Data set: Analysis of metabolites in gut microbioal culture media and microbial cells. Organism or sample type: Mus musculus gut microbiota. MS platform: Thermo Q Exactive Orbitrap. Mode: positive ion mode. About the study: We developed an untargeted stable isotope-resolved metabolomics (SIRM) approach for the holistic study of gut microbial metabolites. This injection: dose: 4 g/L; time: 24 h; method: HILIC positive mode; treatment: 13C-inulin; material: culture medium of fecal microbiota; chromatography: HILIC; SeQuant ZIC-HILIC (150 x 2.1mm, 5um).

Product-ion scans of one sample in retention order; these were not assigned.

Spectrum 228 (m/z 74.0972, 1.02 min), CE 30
strong (>30%): 74.0970
weak (<5%): 72.0815 56.0503

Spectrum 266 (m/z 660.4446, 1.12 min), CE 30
strong (>30%): 74.0971
weak (<5%): 75.1004

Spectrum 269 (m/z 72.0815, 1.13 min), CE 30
strong (>30%): 72.0815
medium (5-30%): 55.0551 56.0503
weak (<5%): 70.0659 57.0581

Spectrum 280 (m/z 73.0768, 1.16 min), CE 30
strong (>30%): 55.0551 56.0503 73.0767
medium (5-30%): 63.0844 59.9105 70.0875

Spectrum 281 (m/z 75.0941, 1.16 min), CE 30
strong (>30%): 74.0971
medium (5-30%): 75.1004

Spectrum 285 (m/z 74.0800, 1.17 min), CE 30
strong (>30%): 72.0815

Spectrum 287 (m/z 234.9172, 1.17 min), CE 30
strong (>30%): 128.9535
medium (5-30%): 144.9929

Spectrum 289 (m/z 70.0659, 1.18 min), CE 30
strong (>30%): 70.0659
weak (<5%): 68.0503

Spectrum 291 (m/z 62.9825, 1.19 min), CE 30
strong (>30%): 62.9825
medium (5-30%): 61.0405
weak (<5%): 55.1589 60.4361

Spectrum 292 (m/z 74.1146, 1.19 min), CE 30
strong (>30%): 72.0815

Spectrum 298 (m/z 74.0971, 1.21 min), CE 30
strong (>30%): 74.0971
weak (<5%): 72.0815

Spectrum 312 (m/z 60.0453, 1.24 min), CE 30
strong (>30%): 60.0452
medium (5-30%): 58.0660
